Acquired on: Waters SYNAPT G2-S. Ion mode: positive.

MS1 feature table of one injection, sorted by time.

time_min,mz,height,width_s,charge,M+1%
10.83,461.139,3.1e2,36,-,-
10.83,199.095,3.1e2,103,-,-
10.83,824.709,2.1e2,52,-,-
10.91,152.118,8.0e2,155,-,-
10.91,504.843,4.1e2,39,-,-
10.91,104.071,3.8e2,56,-,-
10.91,239.086,3.4e2,51,-,-
10.91,377.175,2.8e2,52,-,-
10.91,153.139,2.7e2,56,-,-
10.91,724.776,2.5e2,67,-,-
10.91,255.157,1.8e2,36,-,-
10.97,218.107,5.9e2,115,-,-
10.97,329.226,3.5e2,52,-,-
10.97,614.802,3.4e2,56,-,-
10.97,120.080,3.1e2,71,-,-
10.97,206.128,2.6e2,28,-,-
10.97,681.268,2.3e2,51,-,-
10.97,380.897,2.2e2,48,-,-
11.05,136.112,6.8e2,64,-,-
11.05,464.859,4.0e2,44,-,-
11.05,167.080,3.7e2,143,-,-
11.05,135.003,3.6e2,179,-,-
11.05,656.792,3.5e2,41,-,-
11.05,152.081,3.1e2,28,-,-
11.05,240.003,3.0e2,28,-,-
11.05,164.080,2.7e2,44,-,-
11.05,132.080,2.7e2,64,-,-
11.05,572.831,2.7e2,48,-,-
11.05,845.693,2.3e2,20,-,-
11.05,634.872,2.1e2,56,-,-
11.10,125.107,2.1e3,232,-,-
11.10,230.142,1.1e3,153,-,-
11.10,468.802,4.3e2,35,-,-
11.10,259.151,2.5e2,49,-,-
11.18,215.088,6.0e2,76,-,-
11.18,255.119,4.4e2,107,-,-
11.18,272.191,2.8e2,63,-,-
11.18,152.022,2.7e2,43,-,-
11.18,216.149,2.7e2,39,-,-
11.18,359.202,2.6e2,31,-,-
11.24,396.870,5.0e2,28,-,-
11.24,382.317,4.2e2,24,-,-
11.24,367.152,3.0e2,16,-,-
11.24,159.092,2.9e2,140,-,-
11.24,640.819,2.3e2,67,-,-
11.24,140.069,1.9e2,36,-,-
11.30,178.122,4.6e2,127,-,-
11.30,165.102,4.5e2,120,-,-
11.30,285.201,4.1e2,41,-,-
11.30,308.207,3.8e2,28,-,-
11.30,110.060,3.3e2,72,-,-
11.30,383.126,3.2e2,20,-,-
11.30,471.287,3.0e2,20,-,-
11.30,189.051,2.6e2,33,-,-
11.30,417.112,2.6e2,71,-,-
11.30,177.138,2.5e2,59,-,-
11.30,305.098,2.0e2,36,-,-
11.30,189.138,1.7e2,20,-,-
11.38,144.101,4.2e2,67,-,-
11.38,285.131,4.2e2,20,-,-
11.38,149.107,4.1e2,71,-,-
11.38,274.172,3.7e2,48,-,-
11.38,414.213,3.0e2,69,-,-
11.38,152.084,2.3e2,39,-,-
11.38,155.118,2.2e2,31,-,-
11.38,210.085,1.8e2,24,-,-
11.43,150.102,9.6e2,227,-,-
11.43,292.072,5.0e2,176,-,-
11.43,818.766,4.7e2,72,-,-
11.43,436.860,4.5e2,64,-,-
11.43,421.140,3.6e2,24,-,-
11.43,630.774,3.0e2,39,-,-
11.43,181.133,2.4e2,28,-,-
11.43,227.160,2.2e2,49,-,-
11.43,164.127,2.1e2,56,-,-
11.43,104.959,2.0e2,33,-,-
11.51,147.091,6.0e2,64,-,-
11.51,666.823,5.0e2,35,-,-
11.51,318.124,4.1e2,75,-,-
11.51,121.076,3.8e2,20,-,-
11.51,126.086,3.1e2,39,-,-
11.51,261.073,3.1e2,120,-,-
11.51,353.208,3.0e2,56,-,-
11.51,245.114,2.5e2,95,-,-
11.51,313.161,2.3e2,20,-,-
11.57,354.282,7.6e2,140,-,-
11.57,758.216,7.4e2,20,1,75
11.57,445.162,3.2e2,64,-,-
11.57,714.739,3.0e2,33,-,-
11.57,846.696,2.5e2,67,-,-
11.65,779.142,9.0e2,20,1,65
11.65,485.299,5.3e2,23,-,-
11.65,258.278,4.8e2,67,-,-
11.65,190.134,4.1e2,168,-,-
11.65,368.424,2.6e2,33,-,-
11.65,282.277,2.6e2,64,-,-
11.65,285.205,2.5e2,28,-,-
11.65,398.240,2.3e2,36,-,-
11.65,113.071,2.1e2,105,-,-
11.65,438.855,1.9e2,36,-,-
